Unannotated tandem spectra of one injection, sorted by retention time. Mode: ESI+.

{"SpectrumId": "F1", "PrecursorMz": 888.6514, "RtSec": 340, "peaks": [[104.0793, 34], [105.0845, 9], [184.0561, 18], [325.2056, 9], [339.1884, 13], [341.2021, 11], [368.0400, 11], [464.3524, 11], [482.3568, 25], [510.3840, 29], [511.3922, 28], [518.4905, 12], [520.5015, 29], [888.6529, 100]]}

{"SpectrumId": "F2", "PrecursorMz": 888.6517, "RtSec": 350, "peaks": [[104.0801, 52], [184.0545, 17], [397.2333, 9], [482.3577, 28], [483.3611, 11], [500.4759, 11], [502.4949, 17], [510.3859, 32], [518.4926, 10], [520.5029, 19], [521.5097, 9], [644.0173, 9], [803.5224, 8], [888.6500, 100]]}

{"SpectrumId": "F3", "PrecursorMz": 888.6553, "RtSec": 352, "peaks": [[104.0804, 35], [184.0554, 22], [325.2027, 12], [341.1976, 9], [350.0321, 10], [368.0417, 9], [482.3544, 26], [502.4991, 18], [510.3892, 18], [518.4972, 9], [519.4949, 10], [520.5049, 24], [870.6496, 11], [888.6536, 100]]}

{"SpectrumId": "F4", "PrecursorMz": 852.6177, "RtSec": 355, "peaks": [[85.0713, 17], [113.1063, 12], [184.0558, 21], [325.2075, 5], [425.2924, 8], [601.1813, 4], [644.0158, 5], [665.5793, 7], [667.6014, 100], [668.6084, 38], [669.6166, 9], [849.6601, 6]]}

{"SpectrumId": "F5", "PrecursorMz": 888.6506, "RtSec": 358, "peaks": [[104.0804, 37], [184.0544, 35], [325.2018, 11], [368.0446, 20], [482.3587, 38], [502.4917, 11], [510.3879, 32], [511.3817, 8], [518.4823, 13], [519.4978, 8], [520.5082, 19], [521.5078, 14], [870.6415, 9], [888.6457, 100]]}

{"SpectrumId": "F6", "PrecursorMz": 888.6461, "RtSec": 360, "peaks": [[104.0802, 49], [184.0566, 23], [368.0421, 14], [397.2356, 13], [482.3609, 41], [483.3726, 13], [492.3758, 11], [502.4995, 13], [510.3945, 44], [511.3907, 17], [518.4918, 13], [520.5032, 22], [521.5100, 16], [888.6503, 100]]}

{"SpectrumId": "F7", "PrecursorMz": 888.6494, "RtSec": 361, "peaks": [[104.0804, 44], [184.0539, 38], [280.2542, 13], [325.2054, 26], [343.2124, 10], [397.2360, 10], [482.3604, 22], [483.3611, 12], [510.3869, 32], [518.4871, 25], [520.5081, 35], [521.5054, 9], [870.6486, 17], [888.6512, 100]]}

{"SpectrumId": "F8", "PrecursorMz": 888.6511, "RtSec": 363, "peaks": [[104.0802, 50], [184.0534, 33], [280.2505, 9], [327.2222, 8], [368.0440, 19], [482.3584, 40], [483.3563, 12], [503.4960, 11], [510.3893, 36], [511.3982, 10], [518.4887, 14], [520.5069, 14], [871.6488, 11], [888.6499, 100]]}

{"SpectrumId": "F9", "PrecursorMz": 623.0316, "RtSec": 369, "peaks": [[289.9303, 6], [290.9156, 5], [331.9438, 10], [351.9505, 8], [393.9643, 17], [413.9716, 12], [415.9669, 11], [455.9815, 15], [475.9900, 18], [477.9857, 35], [540.0042, 85], [541.0052, 9], [558.0150, 29], [623.0317, 100]]}

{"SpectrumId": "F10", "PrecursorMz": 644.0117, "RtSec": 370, "peaks": [[264.2549, 55], [280.2504, 22], [325.2042, 84], [326.2096, 20], [327.2174, 41], [339.1887, 20], [341.2039, 27], [500.4822, 27], [502.4978, 66], [503.4955, 22], [518.4887, 30], [519.4961, 22], [520.5056, 100], [521.5134, 27]]}

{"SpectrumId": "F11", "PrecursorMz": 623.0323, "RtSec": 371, "peaks": [[289.9315, 5], [331.9447, 12], [351.9515, 9], [393.9639, 23], [413.9707, 13], [415.9671, 13], [455.9835, 21], [457.9808, 7], [475.9904, 20], [477.9861, 37], [540.0040, 95], [541.0067, 10], [558.0156, 32], [623.0321, 100]]}

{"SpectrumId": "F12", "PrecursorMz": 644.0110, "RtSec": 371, "peaks": [[262.2401, 41], [264.2550, 73], [280.2514, 46], [325.2030, 98], [327.2193, 45], [341.1983, 53], [500.4803, 40], [502.4957, 100], [503.4977, 35], [518.4917, 65], [519.4980, 23], [520.5065, 100], [521.5101, 40], [644.0126, 26]]}

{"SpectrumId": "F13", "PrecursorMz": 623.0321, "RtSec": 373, "peaks": [[289.9316, 5], [331.9441, 10], [351.9524, 6], [393.9637, 19], [413.9705, 12], [415.9661, 13], [455.9835, 19], [457.9782, 5], [475.9894, 19], [477.9856, 34], [540.0037, 89], [541.0086, 11], [558.0157, 30], [623.0324, 100]]}

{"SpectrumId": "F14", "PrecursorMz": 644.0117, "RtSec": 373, "peaks": [[262.2382, 37], [264.2546, 75], [280.2509, 49], [325.2038, 67], [326.2089, 21], [327.2180, 35], [341.2021, 32], [343.2151, 18], [500.4763, 30], [502.4948, 93], [503.4959, 35], [518.4904, 37], [520.5077, 100], [521.5120, 34]]}

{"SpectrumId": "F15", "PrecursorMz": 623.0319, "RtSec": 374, "peaks": [[289.9314, 6], [331.9454, 11], [351.9509, 9], [393.9639, 19], [413.9709, 12], [415.9668, 13], [455.9843, 16], [457.9774, 6], [475.9891, 20], [477.9859, 35], [540.0041, 86], [541.0052, 9], [558.0150, 32], [623.0317, 100]]}

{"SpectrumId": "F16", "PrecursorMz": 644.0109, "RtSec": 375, "peaks": [[262.2400, 29], [264.2548, 76], [265.2592, 18], [280.2480, 30], [325.2037, 73], [327.2191, 38], [339.1848, 27], [341.1966, 37], [500.4819, 36], [502.4928, 87], [503.5017, 43], [518.4919, 35], [520.5070, 100], [521.5091, 48]]}

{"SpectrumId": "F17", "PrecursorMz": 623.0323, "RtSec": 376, "peaks": [[289.9313, 6], [331.9456, 10], [351.9516, 6], [393.9641, 21], [413.9709, 12], [415.9670, 11], [455.9832, 18], [457.9785, 5], [475.9896, 19], [477.9856, 32], [540.0043, 88], [541.0065, 9], [558.0150, 29], [623.0319, 100]]}

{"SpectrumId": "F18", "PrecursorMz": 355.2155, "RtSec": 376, "peaks": [[148.0668, 12], [159.0961, 6], [222.8874, 5], [353.1624, 10], [353.1990, 8], [355.2148, 100]]}

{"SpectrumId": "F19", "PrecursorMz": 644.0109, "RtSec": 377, "peaks": [[262.2397, 32], [264.2547, 71], [265.2603, 20], [280.2518, 50], [325.2017, 44], [327.2209, 29], [339.1853, 15], [500.4777, 43], [501.4853, 15], [502.4961, 100], [503.4978, 36], [518.4911, 42], [520.5068, 81], [521.5115, 36]]}

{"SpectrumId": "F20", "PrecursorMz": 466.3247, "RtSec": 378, "peaks": [[194.9221, 5], [262.9141, 5], [294.3049, 100], [295.3071, 26], [312.3159, 19], [392.2865, 15], [393.2858, 4], [448.3032, 7], [466.3250, 21]]}

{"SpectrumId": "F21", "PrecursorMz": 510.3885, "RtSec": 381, "peaks": [[86.0678, 10], [104.0800, 100], [105.0803, 5], [124.9754, 25], [125.9803, 4], [166.0429, 4], [184.0545, 91], [185.0580, 7], [510.3880, 64]]}

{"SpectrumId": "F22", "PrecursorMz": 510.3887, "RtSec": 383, "peaks": [[86.0663, 7], [90.9473, 4], [104.0796, 100], [124.9750, 21], [184.0559, 86], [256.2494, 6], [325.1995, 4], [510.3900, 67]]}

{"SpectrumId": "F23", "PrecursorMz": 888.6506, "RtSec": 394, "peaks": [[104.0796, 52], [184.0541, 28], [350.0294, 15], [368.0423, 11], [482.3591, 40], [483.3623, 15], [502.4943, 14], [510.3876, 26], [511.3918, 9], [519.4871, 8], [520.5048, 39], [521.5070, 13], [870.6360, 12], [888.6514, 100]]}

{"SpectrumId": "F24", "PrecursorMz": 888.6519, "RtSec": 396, "peaks": [[104.0808, 32], [184.0562, 22], [325.2064, 7], [350.0325, 8], [368.0419, 9], [482.3566, 21], [502.4916, 16], [510.3902, 24], [518.4888, 7], [520.5048, 23], [521.5103, 15], [544.3074, 8], [870.6332, 10], [888.6533, 100]]}

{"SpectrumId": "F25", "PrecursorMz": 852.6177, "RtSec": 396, "peaks": [[90.9480, 4], [99.0888, 9], [106.0457, 4], [127.1230, 5], [169.1785, 5], [183.1927, 4], [184.0534, 27], [428.3140, 12], [665.5850, 15], [667.6061, 100], [668.6055, 62], [669.6085, 10], [849.7274, 4]]}

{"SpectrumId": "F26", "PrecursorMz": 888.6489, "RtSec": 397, "peaks": [[104.0801, 38], [184.0558, 33], [325.1988, 5], [368.0416, 10], [482.3589, 31], [483.3607, 8], [502.4951, 10], [503.4951, 6], [510.3920, 20], [518.4883, 11], [520.5070, 42], [521.5106, 12], [544.3159, 5], [888.6510, 100]]}

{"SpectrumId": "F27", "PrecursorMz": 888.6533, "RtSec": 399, "peaks": [[104.0803, 56], [184.0555, 36], [264.2572, 7], [368.0401, 12], [397.2353, 7], [482.3580, 39], [483.3619, 8], [502.4937, 15], [510.3872, 24], [511.3976, 8], [518.4905, 14], [520.5037, 35], [521.5078, 16], [888.6508, 100]]}

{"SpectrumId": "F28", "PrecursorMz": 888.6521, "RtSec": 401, "peaks": [[104.0807, 61], [184.0545, 30], [368.0407, 8], [482.3585, 26], [483.3621, 14], [502.4957, 18], [510.3879, 22], [520.5059, 44], [521.5161, 9], [572.3513, 8], [587.5400, 8], [870.6404, 8], [871.6397, 8], [888.6533, 100]]}

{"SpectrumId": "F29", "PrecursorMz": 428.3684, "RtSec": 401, "peaks": [[84.9993, 88], [144.0830, 12], [188.8965, 6], [237.0907, 4], [267.2573, 6], [311.2827, 14], [343.1853, 7], [358.8731, 5], [367.1442, 5], [369.2914, 18], [370.2997, 8], [428.3682, 100]]}

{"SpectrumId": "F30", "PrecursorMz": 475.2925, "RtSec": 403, "peaks": [[104.0818, 4], [251.0325, 100], [252.0359, 5], [269.0395, 5], [307.0992, 60], [308.0991, 4], [325.1083, 7], [363.1623, 71], [364.1729, 20], [419.2249, 5], [463.2479, 5]]}

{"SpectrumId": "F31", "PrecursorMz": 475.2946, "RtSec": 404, "peaks": [[104.0802, 6], [225.0196, 7], [251.0344, 100], [252.0388, 24], [294.8938, 6], [307.0988, 91], [308.1042, 20], [322.1987, 5], [361.1716, 6], [363.1640, 89], [364.1626, 22], [419.2320, 8], [463.2474, 6], [473.3356, 8]]}

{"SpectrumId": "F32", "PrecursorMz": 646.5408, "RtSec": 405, "peaks": [[262.2404, 20], [263.2444, 13], [264.2545, 67], [265.2589, 13], [280.2531, 40], [341.2006, 18], [500.4785, 27], [502.4964, 79], [503.4988, 37], [518.4874, 37], [519.4938, 13], [520.5060, 100], [521.5096, 36], [522.5189, 16]]}

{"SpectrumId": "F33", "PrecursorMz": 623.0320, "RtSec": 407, "peaks": [[289.9323, 5], [331.9449, 10], [351.9514, 7], [393.9646, 17], [413.9694, 11], [415.9660, 11], [455.9835, 15], [457.9789, 5], [475.9888, 17], [477.9859, 33], [540.0050, 81], [541.0060, 9], [558.0158, 27], [623.0323, 100]]}

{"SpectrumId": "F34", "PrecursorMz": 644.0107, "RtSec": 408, "peaks": [[262.2415, 21], [264.2551, 64], [265.2612, 17], [280.2510, 29], [325.2034, 34], [327.2197, 29], [500.4777, 40], [501.4828, 19], [502.4942, 100], [503.4977, 35], [518.4887, 26], [520.5065, 99], [521.5108, 33], [522.5167, 17]]}

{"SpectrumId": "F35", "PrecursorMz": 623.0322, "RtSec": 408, "peaks": [[289.9306, 6], [331.9449, 11], [351.9516, 7], [393.9637, 16], [413.9706, 12], [415.9661, 12], [455.9826, 16], [457.9781, 6], [475.9900, 18], [477.9850, 32], [540.0042, 82], [541.0088, 9], [558.0153, 26], [623.0316, 100]]}

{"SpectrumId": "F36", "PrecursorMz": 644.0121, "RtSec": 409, "peaks": [[262.2394, 33], [264.2565, 63], [265.2578, 20], [280.2521, 38], [325.2043, 24], [327.2177, 18], [341.1968, 17], [500.4804, 38], [502.4935, 100], [503.4991, 30], [518.4903, 51], [519.4884, 16], [520.5058, 80], [521.5077, 26]]}

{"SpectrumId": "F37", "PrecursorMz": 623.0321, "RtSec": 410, "peaks": [[289.9314, 6], [331.9437, 9], [351.9515, 6], [393.9635, 20], [413.9716, 12], [415.9658, 11], [455.9818, 16], [457.9797, 6], [475.9907, 18], [477.9861, 32], [540.0045, 86], [541.0081, 8], [558.0163, 25], [623.0319, 100]]}

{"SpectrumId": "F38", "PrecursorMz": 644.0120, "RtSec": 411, "peaks": [[262.2407, 29], [264.2546, 62], [280.2504, 32], [325.2025, 34], [327.2188, 28], [341.1996, 21], [500.4808, 32], [501.4868, 22], [502.4956, 100], [503.4975, 43], [518.4922, 52], [520.5051, 95], [521.5096, 47], [522.5168, 14]]}

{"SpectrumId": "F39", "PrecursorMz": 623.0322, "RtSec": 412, "peaks": [[289.9319, 7], [331.9453, 10], [351.9517, 7], [393.9637, 19], [413.9705, 10], [415.9655, 12], [455.9826, 15], [457.9778, 5], [475.9898, 19], [477.9858, 30], [540.0043, 86], [541.0073, 11], [558.0156, 28], [623.0324, 100]]}

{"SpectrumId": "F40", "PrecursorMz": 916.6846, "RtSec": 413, "peaks": [[104.0802, 44], [184.0537, 23], [325.2010, 10], [333.2326, 33], [368.0395, 11], [510.3854, 72], [511.4019, 12], [530.5279, 9], [548.5343, 23], [549.5388, 11], [573.3456, 9], [590.3587, 12], [898.6727, 12], [916.6823, 100]]}

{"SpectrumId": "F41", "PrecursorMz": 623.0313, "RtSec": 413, "peaks": [[289.9316, 6], [331.9438, 12], [351.9513, 7], [393.9639, 22], [413.9708, 14], [415.9660, 12], [455.9823, 18], [457.9784, 6], [475.9894, 20], [477.9861, 36], [540.0049, 91], [541.0080, 10], [558.0143, 29], [623.0322, 100]]}

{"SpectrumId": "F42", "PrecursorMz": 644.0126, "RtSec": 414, "peaks": [[262.2400, 31], [264.2565, 54], [265.2564, 21], [280.2533, 38], [325.2045, 29], [327.2204, 21], [500.4812, 42], [501.4799, 19], [502.4932, 100], [503.5005, 36], [518.4900, 42], [519.4938, 21], [520.5063, 87], [521.5076, 35]]}

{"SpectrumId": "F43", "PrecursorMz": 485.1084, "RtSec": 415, "peaks": [[129.0292, 2], [181.9722, 2], [190.9495, 2], [227.0130, 3], [296.9306, 2], [387.9790, 2], [463.8034, 2], [464.2956, 2], [481.2541, 3], [485.1079, 100]]}

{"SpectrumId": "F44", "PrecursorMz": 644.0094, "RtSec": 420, "peaks": [[262.2395, 21], [264.2559, 47], [325.2033, 33], [326.2090, 13], [500.4791, 29], [502.4969, 59], [503.5010, 23], [518.4904, 51], [519.4927, 26], [520.5059, 100], [521.5117, 29], [640.5518, 13], [641.5541, 14], [644.0159, 15]]}

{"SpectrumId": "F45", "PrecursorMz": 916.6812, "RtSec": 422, "peaks": [[104.0795, 40], [184.0541, 41], [333.2337, 83], [334.2368, 11], [350.0349, 9], [495.2946, 15], [496.2985, 9], [510.3865, 71], [511.3918, 21], [530.5247, 11], [548.5350, 26], [549.5504, 13], [898.6688, 16], [916.6794, 100]]}

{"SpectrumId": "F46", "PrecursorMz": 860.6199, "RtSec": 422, "peaks": [[104.0486, 5], [104.0813, 48], [184.0555, 25], [226.9329, 5], [253.2766, 5], [325.2043, 9], [339.1808, 7], [482.3586, 53], [483.3571, 20], [544.3152, 11], [729.4003, 5], [842.6166, 8], [843.6125, 8], [860.6210, 100]]}

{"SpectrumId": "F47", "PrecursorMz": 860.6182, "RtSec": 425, "peaks": [[104.0801, 55], [184.0537, 30], [325.2058, 6], [343.2120, 5], [447.2804, 8], [464.3556, 10], [482.3591, 60], [483.3607, 16], [544.3303, 10], [842.5967, 9], [847.6049, 5], [860.6204, 100]]}

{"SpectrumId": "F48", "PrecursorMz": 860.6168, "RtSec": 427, "peaks": [[104.0805, 60], [184.0541, 35], [325.2032, 8], [430.8576, 6], [464.3369, 7], [482.3535, 45], [483.3583, 26], [488.9271, 5], [544.3094, 11], [673.5627, 6], [733.4931, 5], [792.6219, 6], [858.5928, 8], [860.6197, 100]]}

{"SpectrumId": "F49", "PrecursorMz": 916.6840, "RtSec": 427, "peaks": [[104.0803, 52], [184.0548, 22], [333.2321, 100], [334.2324, 9], [495.2897, 19], [496.2950, 10], [510.3876, 56], [511.3929, 16], [546.5148, 7], [548.5349, 15], [549.5417, 11], [587.5359, 9], [898.6854, 6], [916.6845, 84]]}

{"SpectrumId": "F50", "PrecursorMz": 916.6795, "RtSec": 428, "peaks": [[104.0802, 56], [184.0550, 19], [333.2330, 100], [334.2378, 19], [368.0387, 7], [495.2937, 19], [510.3880, 40], [511.3907, 8], [530.5269, 14], [548.5392, 25], [549.5383, 10], [898.7169, 7], [914.6719, 6], [916.6815, 84]]}

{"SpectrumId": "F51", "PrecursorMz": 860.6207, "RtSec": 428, "peaks": [[104.0811, 44], [105.0827, 8], [124.9709, 5], [184.0550, 26], [207.9853, 5], [325.2027, 9], [464.3437, 6], [482.3586, 49], [483.3597, 22], [484.3458, 5], [544.3182, 6], [842.6041, 18], [843.5977, 10], [860.6172, 100]]}

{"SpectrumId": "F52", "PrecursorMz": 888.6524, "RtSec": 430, "peaks": [[104.0803, 58], [184.0549, 32], [350.0329, 8], [368.0418, 14], [464.3471, 8], [482.3589, 36], [502.4960, 14], [510.3870, 36], [518.4902, 8], [520.5054, 37], [521.5117, 19], [870.6396, 10], [871.6428, 8], [888.6503, 100]]}

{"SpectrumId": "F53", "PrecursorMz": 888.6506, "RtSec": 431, "peaks": [[104.0799, 45], [184.0553, 29], [368.0412, 9], [482.3597, 28], [483.3640, 11], [502.4937, 13], [510.3864, 30], [511.4004, 10], [518.4898, 6], [520.5059, 33], [521.5065, 5], [870.6401, 10], [871.6350, 4], [888.6511, 100]]}

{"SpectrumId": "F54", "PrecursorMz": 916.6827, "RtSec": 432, "peaks": [[104.0795, 34], [184.0533, 35], [333.2325, 100], [334.2345, 28], [368.0495, 10], [495.2888, 31], [510.3906, 71], [511.3931, 20], [530.5278, 12], [548.5350, 43], [549.5454, 15], [655.5654, 14], [898.6752, 11], [916.6849, 85]]}

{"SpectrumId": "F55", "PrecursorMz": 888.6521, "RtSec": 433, "peaks": [[104.0805, 51], [184.0546, 27], [368.0427, 11], [482.3587, 35], [483.3584, 13], [502.4986, 11], [510.3901, 26], [511.3913, 10], [518.4865, 9], [520.5056, 42], [521.5128, 11], [544.3166, 7], [870.6421, 12], [888.6495, 100]]}

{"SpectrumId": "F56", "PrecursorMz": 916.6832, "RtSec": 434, "peaks": [[104.0802, 33], [184.0543, 23], [333.2347, 100], [334.2370, 19], [495.2944, 20], [510.3875, 47], [511.3888, 9], [530.5338, 9], [548.5376, 24], [549.5370, 8], [572.3467, 8], [587.5459, 9], [898.6782, 7], [916.6815, 88]]}

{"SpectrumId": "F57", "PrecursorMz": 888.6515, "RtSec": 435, "peaks": [[104.0798, 52], [184.0531, 24], [368.0437, 8], [482.3564, 36], [483.3573, 10], [502.4951, 13], [503.5026, 7], [510.3907, 25], [511.3979, 8], [520.5059, 36], [521.5086, 15], [870.6363, 10], [871.6437, 10], [888.6475, 100]]}

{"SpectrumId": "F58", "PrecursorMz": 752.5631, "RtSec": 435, "peaks": [[145.0794, 11], [168.0581, 7], [184.0545, 53], [185.0553, 10], [294.3046, 7], [361.2663, 100], [362.2685, 16], [392.2863, 19], [393.2834, 13], [437.1957, 8], [611.5405, 15], [612.5426, 8], [709.5166, 9], [752.5719, 15]]}

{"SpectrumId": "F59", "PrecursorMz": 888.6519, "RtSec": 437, "peaks": [[104.0804, 42], [184.0552, 27], [350.0291, 7], [368.0455, 11], [464.3454, 7], [482.3576, 32], [483.3571, 7], [502.4982, 12], [510.3881, 21], [520.5070, 30], [521.5078, 12], [587.5500, 7], [870.6373, 7], [888.6486, 100]]}

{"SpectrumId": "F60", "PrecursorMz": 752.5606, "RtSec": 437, "peaks": [[107.0576, 11], [135.0930, 10], [163.9909, 13], [184.0545, 66], [203.1621, 13], [294.3046, 12], [307.2897, 10], [361.2654, 100], [362.2681, 26], [392.2846, 32], [437.1817, 12], [613.5563, 9], [709.5126, 13], [752.5576, 9]]}

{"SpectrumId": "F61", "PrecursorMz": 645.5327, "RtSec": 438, "peaks": [[262.2401, 45], [264.2552, 82], [265.2584, 19], [280.2521, 57], [325.2010, 15], [500.4795, 62], [501.4814, 28], [502.4955, 90], [503.5000, 30], [518.4938, 50], [519.4967, 20], [520.5063, 100], [521.5081, 53], [522.5182, 48]]}

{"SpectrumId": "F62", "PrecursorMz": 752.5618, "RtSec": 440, "peaks": [[95.0591, 11], [113.1054, 8], [184.0547, 59], [203.1598, 21], [294.3070, 13], [307.2918, 11], [321.3022, 8], [330.2685, 14], [361.2656, 100], [362.2667, 29], [392.2869, 24], [393.2670, 8], [612.5502, 11], [613.5576, 8]]}

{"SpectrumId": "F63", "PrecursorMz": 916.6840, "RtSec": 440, "peaks": [[104.0806, 36], [184.0534, 15], [333.2334, 57], [334.2339, 11], [368.0430, 6], [495.2929, 11], [510.3911, 38], [511.3968, 9], [530.5309, 13], [548.5422, 20], [549.5424, 9], [587.5392, 7], [898.6779, 12], [916.6814, 100]]}

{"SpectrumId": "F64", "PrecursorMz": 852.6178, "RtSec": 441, "peaks": [[85.0713, 8], [113.1087, 7], [127.1241, 5], [141.1410, 7], [155.1580, 7], [184.0552, 59], [243.1954, 5], [309.3023, 5], [407.2853, 5], [428.3110, 8], [665.5878, 9], [667.6033, 100], [668.6047, 57], [669.6125, 19]]}

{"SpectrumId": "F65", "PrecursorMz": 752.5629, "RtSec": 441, "peaks": [[119.0595, 10], [168.0556, 12], [184.0545, 68], [185.0547, 7], [203.1619, 12], [294.3057, 7], [307.2937, 15], [321.3103, 18], [330.2711, 9], [361.2679, 100], [362.2685, 14], [392.2834, 33], [393.2915, 8], [611.5393, 9]]}

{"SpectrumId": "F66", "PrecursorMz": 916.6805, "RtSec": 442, "peaks": [[104.0801, 30], [184.0539, 25], [333.2343, 68], [334.2335, 7], [368.0435, 12], [495.2878, 22], [510.3903, 75], [511.3922, 17], [530.5282, 7], [548.5402, 23], [549.5393, 13], [572.3500, 8], [587.5430, 6], [916.6801, 100]]}

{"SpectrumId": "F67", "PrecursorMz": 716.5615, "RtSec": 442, "peaks": [[135.0951, 10], [184.0540, 33], [200.9349, 7], [251.2212, 8], [252.2230, 9], [307.2900, 12], [321.3164, 7], [325.2639, 100], [326.2681, 25], [341.1966, 8], [392.2867, 9], [399.2046, 11], [575.5350, 12], [716.5637, 11]]}

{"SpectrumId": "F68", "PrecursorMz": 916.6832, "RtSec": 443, "peaks": [[104.0808, 46], [184.0542, 15], [333.2340, 62], [334.2397, 11], [368.0415, 19], [495.2924, 12], [510.3895, 44], [530.5214, 12], [548.5353, 33], [549.5431, 18], [572.3512, 12], [898.6829, 14], [914.6528, 9], [916.6845, 100]]}

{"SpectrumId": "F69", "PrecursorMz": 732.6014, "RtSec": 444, "peaks": [[184.0549, 100], [185.0584, 9], [321.3053, 24], [325.2637, 10], [428.3689, 35], [429.3701, 11], [732.6092, 17]]}

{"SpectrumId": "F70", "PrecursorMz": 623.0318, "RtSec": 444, "peaks": [[289.9315, 5], [331.9441, 9], [351.9514, 7], [393.9628, 19], [413.9696, 11], [415.9661, 11], [455.9834, 15], [457.9786, 5], [475.9900, 18], [477.9857, 34], [540.0042, 82], [541.0074, 9], [558.0162, 26], [623.0317, 100]]}

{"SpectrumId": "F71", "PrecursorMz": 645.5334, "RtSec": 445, "peaks": [[262.2381, 34], [264.2563, 70], [265.2605, 16], [280.2526, 44], [500.4795, 70], [501.4814, 25], [502.4955, 91], [503.4997, 24], [518.4897, 67], [519.4936, 20], [520.5063, 100], [521.5104, 41], [522.5186, 52], [523.5227, 20]]}

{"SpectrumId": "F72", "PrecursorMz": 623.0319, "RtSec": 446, "peaks": [[269.9243, 5], [289.9309, 6], [331.9436, 11], [351.9510, 6], [393.9646, 20], [413.9706, 13], [415.9655, 12], [455.9830, 17], [475.9904, 21], [477.9850, 32], [540.0040, 87], [541.0049, 9], [558.0153, 28], [623.0318, 100]]}

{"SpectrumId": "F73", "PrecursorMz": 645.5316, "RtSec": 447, "peaks": [[262.2386, 34], [264.2551, 71], [265.2583, 11], [280.2518, 34], [327.2199, 17], [500.4804, 56], [501.4806, 20], [502.4966, 100], [503.4961, 32], [518.4921, 58], [519.4933, 25], [520.5050, 82], [521.5089, 37], [522.5215, 43]]}

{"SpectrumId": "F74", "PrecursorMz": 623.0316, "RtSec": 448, "peaks": [[289.9315, 7], [331.9445, 11], [351.9526, 7], [393.9638, 18], [413.9707, 11], [415.9673, 11], [455.9831, 17], [457.9794, 6], [475.9897, 20], [477.9851, 33], [540.0038, 85], [541.0062, 10], [558.0159, 31], [623.0327, 100]]}

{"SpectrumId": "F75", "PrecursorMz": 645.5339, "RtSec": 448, "peaks": [[262.2397, 30], [264.2551, 67], [280.2517, 41], [327.2188, 16], [500.4810, 46], [501.4837, 15], [502.4953, 77], [503.4951, 25], [518.4905, 62], [519.4910, 13], [520.5043, 100], [521.5104, 32], [522.5184, 50], [523.5200, 11]]}

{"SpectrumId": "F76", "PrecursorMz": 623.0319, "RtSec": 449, "peaks": [[289.9319, 7], [331.9447, 10], [351.9512, 8], [393.9635, 21], [413.9706, 13], [415.9669, 13], [455.9819, 16], [457.9780, 5], [475.9903, 20], [477.9857, 33], [540.0037, 87], [541.0062, 10], [558.0157, 29], [623.0319, 100]]}

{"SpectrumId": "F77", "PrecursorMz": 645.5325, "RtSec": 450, "peaks": [[262.2380, 36], [264.2555, 74], [280.2507, 43], [500.4781, 63], [501.4848, 30], [502.4950, 100], [503.4962, 31], [504.5023, 17], [518.4902, 80], [519.4927, 26], [520.5055, 99], [521.5071, 34], [522.5218, 64], [523.5244, 24]]}

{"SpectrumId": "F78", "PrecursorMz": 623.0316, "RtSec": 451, "peaks": [[289.9319, 5], [331.9449, 10], [351.9520, 6], [393.9643, 18], [413.9705, 10], [415.9669, 11], [455.9824, 16], [457.9782, 5], [475.9899, 17], [477.9852, 30], [540.0039, 85], [541.0069, 8], [558.0161, 30], [623.0312, 100]]}

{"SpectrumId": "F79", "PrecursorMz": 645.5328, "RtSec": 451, "peaks": [[262.2394, 33], [264.2558, 71], [265.2574, 15], [280.2501, 45], [500.4805, 55], [501.4846, 17], [502.4960, 80], [503.4997, 36], [518.4901, 65], [519.4912, 16], [520.5059, 100], [521.5109, 34], [522.5238, 66], [523.5284, 17]]}

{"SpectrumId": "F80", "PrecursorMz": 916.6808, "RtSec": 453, "peaks": [[104.0808, 35], [184.0538, 23], [264.2565, 6], [333.2339, 39], [368.0437, 6], [495.2973, 7], [510.3896, 38], [511.3931, 12], [530.5272, 7], [546.5202, 6], [548.5391, 29], [549.5441, 12], [572.3473, 9], [916.6801, 100]]}

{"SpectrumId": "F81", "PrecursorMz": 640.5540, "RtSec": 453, "peaks": [[84.9994, 14], [245.2092, 7], [262.2402, 26], [264.2544, 20], [280.2518, 24], [297.1982, 20], [325.2045, 31], [500.4796, 45], [501.4826, 15], [502.4967, 20], [518.4915, 36], [519.4942, 20], [520.5040, 25], [640.5505, 100]]}

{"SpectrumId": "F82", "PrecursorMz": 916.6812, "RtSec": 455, "peaks": [[104.0805, 62], [184.0546, 17], [333.2326, 25], [334.2380, 11], [368.0446, 10], [510.3901, 52], [511.3965, 15], [530.5262, 9], [548.5355, 30], [549.5414, 11], [572.3457, 11], [587.5591, 8], [898.6624, 9], [916.6826, 100]]}

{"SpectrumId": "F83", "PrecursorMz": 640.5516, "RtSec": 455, "peaks": [[84.9993, 17], [195.1575, 12], [262.2396, 38], [264.2574, 13], [280.2509, 25], [297.1950, 21], [325.2045, 17], [339.1816, 15], [500.4795, 48], [501.4800, 20], [502.4971, 21], [518.4914, 49], [520.5099, 17], [640.5532, 100]]}

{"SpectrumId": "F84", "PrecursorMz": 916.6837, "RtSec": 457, "peaks": [[104.0807, 31], [184.0547, 24], [333.2314, 14], [368.0428, 10], [492.3663, 5], [510.3885, 40], [511.3906, 18], [530.5325, 15], [548.5376, 20], [549.5496, 5], [572.3475, 8], [587.5431, 5], [898.6718, 12], [916.6814, 100]]}

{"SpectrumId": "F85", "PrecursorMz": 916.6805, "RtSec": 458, "peaks": [[104.0797, 59], [184.0552, 23], [333.2324, 20], [368.0428, 14], [510.3917, 58], [511.3918, 24], [531.5385, 7], [548.5416, 26], [549.5347, 12], [572.3477, 7], [898.6695, 9], [912.7271, 7], [913.7226, 9], [916.6830, 100]]}

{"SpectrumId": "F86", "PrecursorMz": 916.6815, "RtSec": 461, "peaks": [[104.0806, 76], [105.0833, 6], [184.0547, 37], [333.2326, 17], [368.0414, 6], [510.3893, 70], [511.3934, 18], [530.5281, 10], [548.5372, 26], [549.5499, 10], [572.3500, 8], [898.6901, 9], [913.7411, 8], [916.6826, 100]]}

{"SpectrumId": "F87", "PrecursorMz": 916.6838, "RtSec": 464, "peaks": [[104.0805, 50], [184.0540, 30], [333.2369, 14], [492.3746, 8], [510.3871, 54], [511.3902, 15], [530.5362, 9], [531.5286, 10], [548.5396, 30], [549.5438, 12], [572.3473, 10], [587.5464, 8], [898.6849, 9], [916.6815, 100]]}

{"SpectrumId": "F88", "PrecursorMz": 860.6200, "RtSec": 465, "peaks": [[86.0673, 6], [104.0806, 64], [184.0544, 43], [185.0545, 5], [216.9069, 6], [464.3483, 5], [482.3559, 64], [483.3681, 20], [562.3246, 5], [673.5789, 7], [842.6129, 13], [843.6195, 5], [858.5911, 7], [860.6174, 100]]}

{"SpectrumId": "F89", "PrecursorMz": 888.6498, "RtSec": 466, "peaks": [[104.0800, 46], [184.0551, 27], [264.2495, 5], [482.3549, 31], [483.3644, 11], [502.4971, 8], [510.3868, 30], [511.3955, 9], [520.5059, 26], [701.6148, 5], [702.6152, 8], [870.6404, 6], [886.6219, 5], [888.6487, 100]]}

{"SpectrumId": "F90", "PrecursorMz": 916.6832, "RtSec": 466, "peaks": [[104.0805, 42], [184.0556, 29], [264.2638, 7], [333.2322, 17], [368.0439, 7], [510.3885, 58], [511.3922, 13], [530.5237, 10], [548.5381, 26], [549.5435, 14], [898.6779, 10], [912.7330, 7], [914.6323, 7], [916.6812, 100]]}

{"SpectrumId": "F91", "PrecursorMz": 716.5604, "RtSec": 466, "peaks": [[95.0556, 6], [121.0758, 5], [137.1111, 5], [149.1104, 5], [184.0554, 31], [233.2124, 8], [294.3021, 15], [304.9091, 6], [307.2844, 11], [325.2648, 100], [326.2662, 20], [392.2875, 23], [428.3664, 9], [575.5407, 7]]}

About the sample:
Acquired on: maXis
Study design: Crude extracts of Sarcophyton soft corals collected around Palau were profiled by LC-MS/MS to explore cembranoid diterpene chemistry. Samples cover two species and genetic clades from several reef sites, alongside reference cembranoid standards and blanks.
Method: C18 reverse phase, ESI positive, maXis
Run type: blank
Project: Sarcophyton coral samples from Palau
Repository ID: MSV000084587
